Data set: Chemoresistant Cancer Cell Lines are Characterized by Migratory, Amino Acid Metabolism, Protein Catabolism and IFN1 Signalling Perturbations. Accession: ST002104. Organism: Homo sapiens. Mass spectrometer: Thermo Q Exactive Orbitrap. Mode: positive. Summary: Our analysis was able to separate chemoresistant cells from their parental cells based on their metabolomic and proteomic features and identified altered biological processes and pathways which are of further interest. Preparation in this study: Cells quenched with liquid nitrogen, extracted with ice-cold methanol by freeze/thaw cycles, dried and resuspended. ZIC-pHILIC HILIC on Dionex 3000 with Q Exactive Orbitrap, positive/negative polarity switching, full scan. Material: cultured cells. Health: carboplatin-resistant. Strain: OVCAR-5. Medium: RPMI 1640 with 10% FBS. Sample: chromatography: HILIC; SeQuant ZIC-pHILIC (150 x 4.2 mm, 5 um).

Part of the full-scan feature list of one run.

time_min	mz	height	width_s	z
17.16	442.147	7.8e5	16	-
17.16	146.996	7.3e5	13	-
17.16	148.061	6.1e5	31	-
17.16	128.071	5.6e5	20	-
17.18	327.080	7.8e5	10	-
17.19	185.077	9.4e5	26	-
17.22	206.055	1.2e6	19	-
17.22	323.011	1.1e6	15	-
17.22	178.059	1.1e6	21	-
17.22	384.119	7.2e5	12	-
17.22	145.025	6.1e5	15	-
17.24	198.097	3.2e6	15	-
17.24	235.081	1.7e6	22	-
17.24	414.141	5.6e5	16	-
17.25	696.537	1.8e6	208	-
17.25	677.070	1.6e6	13	-
17.25	145.002	1.5e6	8	-
17.27	675.072	1.9e6	15	-
17.27	243.645	5.7e5	25	-
17.28	635.140	2.0e6	13	-
17.28	674.072	9.2e5	13	-
17.28	236.073	8.7e5	25	-
17.28	484.277	8.1e5	15	-
17.28	679.067	7.8e5	16	-
17.30	657.122	5.8e5	19	-
17.30	617.823	5.4e5	5	-
17.31	676.072	8.7e5	17	-
17.31	193.095	6.2e5	16	-
17.31	413.289	5.9e5	34	-
17.33	177.051	1.7e6	8	-
17.33	678.072	6.2e5	14	-
17.34	315.152	1.2e6	12	-
17.34	214.100	8.9e5	22	-
17.34	147.076	7.8e5	46	-
17.34	134.045	7.3e5	16	-
17.36	453.845	1.9e6	132	-
17.36	194.117	1.6e6	143	-
17.36	104.071	9.9e5	51	-
17.37	308.091	3.6e6	84	-
17.37	257.151	8.6e5	44	-
17.37	285.817	6.9e5	135	-
17.37	746.097	6.0e5	16	-
17.37	300.204	5.9e5	47	-
17.37	199.033	5.5e5	12	-
17.39	238.915	9.9e5	22	-
17.39	146.996	6.7e5	8	-
17.41	508.004	1.6e6	53	-
17.41	288.253	9.5e5	96	-
17.44	391.284	7.9e5	36	-
17.45	145.979	2.7e6	287	-
17.45	697.540	8.7e5	59	-
17.47	106.086	2.7e6	45	-
17.47	144.959	1.4e6	5	-
17.47	276.196	1.3e6	109	-
17.47	194.084	6.1e5	42	-
17.48	323.851	1.3e6	155	-
17.48	327.847	8.1e5	100	-
17.50	116.071	9.2e5	56	-
17.51	196.884	1.1e6	101	-
17.51	146.965	6.5e5	9	-
17.53	146.998	7.5e5	24	-
17.56	144.967	1.5e6	10	-
17.59	144.970	2.7e6	237	-
17.59	144.962	1.9e6	14	-
17.59	144.937	9.3e5	9	-
17.59	146.959	8.4e5	41	-
17.60	341.764	2.3e6	119	-
17.60	121.958	1.0e6	57	-
17.60	171.149	7.0e5	121	-
17.60	262.907	6.1e5	28	-
17.62	472.377	6.3e5	41	-
17.64	233.891	5.6e5	24	-
17.70	349.766	6.8e5	16	-
17.73	405.190	1.2e6	45	-
17.74	455.349	2.0e6	264	-
17.74	144.935	9.2e5	12	-
17.74	211.913	6.4e5	25	-
17.74	100.112	5.4e5	25	-
17.76	295.150	1.6e6	25	-
17.76	210.899	1.2e6	94	-
17.76	244.878	6.1e5	46	-
17.80	145.001	1.9e6	10	-
17.80	177.095	5.7e5	22	-
17.82	162.985	1.3e6	73	-
17.82	147.000	9.1e5	8	-
17.83	263.087	6.0e5	13	-
17.88	146.993	1.3e6	144	-
17.88	180.904	6.7e5	19	-
17.88	249.072	6.2e5	13	-
17.88	166.980	5.9e5	64	-
17.88	192.139	5.6e5	55	-
17.90	123.955	7.4e5	46	-
17.91	175.119	9.4e5	69	-
17.93	229.181	6.4e5	43	-
17.93	462.350	5.5e5	30	-
17.94	189.179	1.2e6	98	-
17.94	227.677	1.1e6	23	-
17.94	147.003	7.3e5	11	-
17.96	232.058	6.8e5	19	-
17.97	144.937	9.3e5	8	-
17.97	164.982	8.4e5	53	-
17.97	272.233	5.5e5	84	-
17.99	144.994	3.0e6	239	-
17.99	146.990	1.6e6	79	-
18.00	144.928	1.6e6	23	-
18.02	149.023	8.5e5	112	-
18.02	209.915	6.5e5	60	-
18.02	209.165	6.1e5	76	-
18.03	188.116	7.7e5	17	-
18.03	600.405	7.0e5	89	-
18.05	144.967	1.9e6	12	-
18.05	413.288	7.2e5	15	-
18.05	242.880	6.5e5	29	-
18.05	131.962	5.7e5	19	-
18.06	618.073	6.4e5	7	-
18.08	144.964	2.1e6	13	-
18.08	144.998	1.7e6	13	-
18.08	146.961	9.4e5	8	-
18.08	146.996	7.7e5	18	-
18.11	114.092	2.2e6	51	-
18.11	145.027	1.0e6	40	-
18.11	300.204	5.9e5	46	-
18.13	145.005	1.9e6	20	-
18.22	94.930	2.6e6	7	-
18.26	144.959	1.3e6	12	-
18.29	146.971	8.9e5	15	-
18.31	471.375	2.8e6	245	-
18.31	146.961	7.4e5	11	-
18.31	151.862	5.7e5	92	-
18.32	114.092	2.1e6	21	-
18.32	617.949	9.1e5	9	-
18.39	146.996	7.1e5	13	-
18.39	215.035	6.2e5	55	-
18.43	331.755	7.0e5	25	-
18.45	144.960	1.1e6	7	-
18.46	145.029	8.7e5	77	-
18.46	90.091	5.6e5	8	-
18.49	212.852	7.4e5	66	-
18.52	96.928	2.0e6	10	-
18.54	145.026	7.3e5	9	-
18.60	259.025	1.6e6	84	-
18.63	162.900	7.4e5	64	-
18.64	96.928	2.9e6	7	-
18.64	261.023	8.2e5	78	-
18.67	146.964	5.6e5	8	-
18.72	306.902	1.3e6	16	-
18.72	174.896	7.6e5	63	-
18.75	210.061	1.0e6	15	-
18.78	96.928	3.1e6	11	-
18.78	268.946	2.1e6	15	-
18.80	268.808	2.2e6	12	-
18.80	350.754	1.2e6	11	-
18.80	214.840	1.2e6	9	-
18.80	618.072	8.5e5	15	-
18.80	514.703	5.4e5	19	-
18.81	144.962	2.0e6	14	-
18.81	146.997	6.9e5	15	-
18.83	411.189	2.4e6	67	-
18.83	177.879	9.2e5	42	-
18.83	145.007	8.0e5	8	-
18.84	265.131	3.0e6	59	1
18.84	145.001	2.1e6	15	-
18.84	360.238	1.8e6	46	-
18.84	243.981	9.2e5	63	-
18.84	706.226	7.4e5	14	-
18.84	146.957	6.7e5	8	-
18.84	472.322	6.6e5	58	-
18.84	270.807	6.5e5	12	-
18.86	138.920	2.9e6	58	-
18.86	144.973	2.1e6	126	-
18.90	719.469	7.8e5	66	-
18.90	288.007	6.8e5	62	-
18.93	476.744	2.5e6	36	-
18.93	738.656	1.2e6	34	-
18.93	433.933	8.0e5	60	-
18.95	478.743	1.0e6	33	-
18.95	378.215	7.7e5	9	-
18.96	370.753	1.5e6	27	-
18.96	144.966	1.3e6	19	-
18.96	144.959	1.3e6	5	-
18.96	676.655	1.1e6	27	-
18.96	147.000	9.5e5	6	-
18.96	298.813	8.6e5	53	-
18.96	840.609	7.7e5	18	-
18.96	140.918	5.4e5	57	-
18.98	538.745	2.2e6	36	-
18.98	278.829	1.9e6	42	-
18.98	414.743	9.6e5	40	-
18.98	176.869	8.8e5	37	-
18.99	717.467	3.4e6	57	1
18.99	438.788	3.2e6	34	-
18.99	740.655	7.2e5	28	-
19.01	378.786	1.8e6	47	-
19.01	640.699	1.3e6	34	-
19.01	216.868	1.0e6	81	-
19.01	576.700	8.8e5	26	-
19.01	198.923	6.8e5	30	-
19.02	440.787	1.3e6	37	-
19.04	145.026	7.5e5	43	-
19.05	234.840	1.5e6	44	-
19.05	340.829	1.3e6	50	-
19.05	238.876	1.1e6	49	-
19.07	540.744	1.0e6	33	-
19.07	144.938	9.1e5	35	-
19.08	180.872	1.2e6	50	-
19.08	678.654	7.9e5	16	-
19.08	168.923	7.2e5	30	-
19.08	876.567	5.4e5	27	-
19.10	638.701	2.4e6	35	-
19.10	838.611	9.4e5	24	-
19.12	145.005	1.7e6	3	-
19.12	146.959	8.6e5	20	-
19.12	493.301	8.4e5	66	-
19.12	147.004	7.3e5	16	-
19.13	316.785	1.8e6	41	-
19.13	578.699	5.6e5	23	-
19.15	372.752	7.3e5	39	-
19.15	776.611	5.4e5	57	-
19.22	315.152	6.8e5	11	-
19.27	599.401	1.4e6	172	-
19.28	145.002	1.7e6	15	-
19.28	147.000	8.0e5	4	-
19.31	375.239	5.9e5	27	-
19.33	681.516	1.2e6	231	-
19.33	350.228	5.5e5	25	-
19.37	144.964	1.5e6	17	-
19.37	145.006	1.3e6	6	-
19.37	147.004	5.7e5	6	-
19.40	106.086	1.2e6	173	-
19.40	146.993	1.2e6	127	-
19.40	144.959	1.1e6	6	-
19.40	144.935	9.1e5	61	-
19.44	144.939	7.8e5	6	-
19.48	146.962	6.8e5	24	-
19.48	146.996	6.0e5	17	-
19.50	398.168	6.8e5	57	-
19.53	146.971	6.1e5	5	-
19.59	123.964	2.8e6	329	-
19.62	706.369	1.1e6	6	-
19.65	598.068	7.0e5	9	-
19.68	146.961	5.6e5	11	-
19.71	145.002	2.5e6	16	-
19.71	144.966	1.8e6	8	-
19.71	147.001	1.1e6	4	-
19.71	146.964	7.6e5	9	-
19.73	766.547	8.3e5	4	-
19.76	712.079	9.4e5	9	-
19.76	705.938	6.7e5	15	-
19.77	397.165	3.1e6	179	-
19.77	250.038	5.6e5	16	-
19.79	706.225	8.8e5	15	-
19.85	618.198	1.5e6	20	-
19.85	706.369	6.4e5	13	-
19.86	146.985	1.5e6	20	-
19.86	144.960	1.2e6	26	-
19.86	349.766	6.2e5	63	-
19.88	706.082	9.1e5	21	-
19.88	766.621	7.3e5	6	-
19.88	617.698	6.2e5	9	-
19.88	714.809	5.6e5	25	-
19.93	621.695	6.5e5	7	-
19.94	766.700	1.1e6	7	-
19.96	144.987	3.6e6	19	-
19.97	617.948	1.6e6	39	-
19.97	144.963	1.6e6	12	-
19.97	145.006	7.9e5	17	-
19.97	146.961	6.8e5	8	-
19.99	617.823	1.2e6	25	2
20.05	413.288	6.2e5	8	-
20.05	712.149	6.2e5	13	-
20.06	706.511	6.6e5	14	-
20.08	621.820	6.1e5	10	-
20.11	712.078	6.5e5	9	-
20.13	144.992	3.1e6	50	-
20.13	144.960	2.4e6	4	-
20.13	185.129	2.2e6	4	-
20.13	276.728	2.1e6	93	-
20.13	351.250	1.9e6	68	2
20.13	145.001	1.8e6	5	-
20.13	243.158	1.5e6	13	-
20.13	227.677	1.4e6	6	-
20.13	349.265	1.3e6	88	-
20.13	285.241	1.1e6	42	2
20.13	146.958	1.0e6	7	-
20.13	145.026	7.6e5	32	-
20.13	331.756	6.0e5	18	-
20.14	618.073	1.5e6	6	-
20.14	709.648	8.1e5	27	-
20.19	144.973	1.1e6	10	-
20.19	360.033	1.0e6	8	-
20.19	827.921	7.4e5	10	-
20.19	144.937	7.1e5	55	-
20.22	621.319	2.3e6	5	-
20.22	621.193	1.1e6	37	-
20.22	160.181	7.2e5	193	-
20.23	369.249	2.2e6	14	-
20.25	712.077	8.7e5	7	-
20.27	144.928	1.0e6	29	-
20.28	617.697	5.7e5	12	-
20.30	710.221	1.7e6	18	-
20.30	709.791	1.7e6	32	-
20.30	144.967	1.1e6	20	-
20.30	618.199	9.0e5	11	-
20.30	357.250	8.3e5	13	-
20.30	701.493	7.5e5	12	-
20.30	195.122	5.5e5	127	-
20.31	144.963	9.9e5	11	-
20.31	710.505	8.3e5	6	-
20.33	621.569	1.4e6	10	-
20.34	475.326	1.4e6	106	-
20.34	712.008	5.8e5	9	-
20.36	710.077	2.0e6	46	-
20.36	257.151	5.6e5	30	-
20.37	828.423	7.2e5	8	-
20.37	664.741	5.6e5	6	-
20.40	709.934	2.1e6	30	-
20.40	244.878	6.3e5	49	-
20.50	828.089	1.0e6	25	-
20.50	621.069	5.7e5	22	-
20.51	706.082	7.2e5	9	-
20.56	828.255	8.9e5	31	-
20.57	766.699	5.8e5	8	-
20.59	710.364	1.3e6	12	-
20.62	128.954	7.8e5	46	-
20.65	617.823	9.3e5	10	-
20.65	712.081	5.9e5	10	-
20.67	145.005	8.8e5	5	-
20.68	621.444	1.9e6	14	-
20.68	144.967	8.1e5	11	-
20.74	144.959	6.4e5	6	-
20.78	710.507	6.0e5	11	-
20.82	144.962	1.1e6	11	-
20.82	145.006	9.9e5	7	-
20.84	164.982	1.3e6	178	-
20.85	621.694	1.1e6	7	-
20.87	710.507	6.8e5	15	-
20.90	166.980	9.0e5	163	-
20.90	139.018	8.8e5	287	-
20.98	145.001	1.0e6	11	-
20.99	621.444	1.1e6	4	-
21.03	162.985	2.1e6	190	-
21.06	144.960	1.0e6	4	-
21.06	252.163	8.3e5	10	2
21.15	144.973	9.2e5	67	-
21.17	344.185	2.2e6	9	1
21.17	171.053	6.0e5	8	-
21.18	177.087	2.0e6	11	-
21.18	265.187	1.2e6	7	-
21.18	177.061	7.2e5	11	-
21.20	155.079	2.3e6	13	1
21.20	134.094	6.8e5	12	-
21.27	343.646	8.6e5	60	-
21.41	343.145	2.8e6	65	-
21.41	272.233	6.0e5	27	-
21.54	141.114	1.5e6	103	-
21.54	144.998	6.5e5	31	-
21.67	97.991	7.5e5	124	-
21.68	144.967	5.5e5	7	-
21.82	189.135	9.8e5	18	-
21.84	234.077	1.6e6	121	1
21.89	191.103	8.0e5	15	-
21.89	250.051	6.1e5	19	-
21.92	155.127	3.1e6	13	-
21.92	169.095	1.7e6	16	-
21.92	358.200	1.4e6	11	1
22.17	142.948	7.6e5	61	-
23.03	175.183	6.5e5	6	-
23.10	175.144	3.0e6	13	-
23.10	145.001	5.5e5	13	-
23.11	710.077	7.2e5	7	-
23.11	175.153	6.8e5	7	-
23.13	175.089	2.1e6	7	-
23.14	175.177	1.0e6	13	-
23.14	144.994	5.8e5	9	-
23.19	116.071	1.9e6	30	-
23.21	158.093	3.1e6	28	1
23.22	175.059	1.3e6	16	-
23.22	371.212	9.6e5	15	-
23.24	197.101	2.3e6	26	-
23.24	175.179	1.2e6	19	-
23.24	175.063	5.9e5	8	-
23.25	621.318	5.6e5	7	-
23.27	175.107	3.2e6	22	-
23.27	175.098	2.1e6	22	-
23.28	130.098	2.3e6	26	-
23.28	177.124	2.0e6	27	-
23.28	387.210	1.0e6	25	-
23.28	621.192	6.0e5	12	-
23.31	175.184	9.6e5	12	-
23.31	144.992	5.9e5	43	-
23.33	173.953	6.0e5	7	-
23.35	617.947	5.8e5	12	-
23.39	175.145	1.9e6	10	-
23.41	175.090	1.6e6	9	-
23.41	709.791	5.8e5	15	-
23.58	144.961	6.1e5	3	-
23.74	189.135	2.2e6	27	-
23.97	97.992	6.9e5	159	-
24.46	212.061	6.1e5	15	-
24.53	212.087	1.6e6	5	-
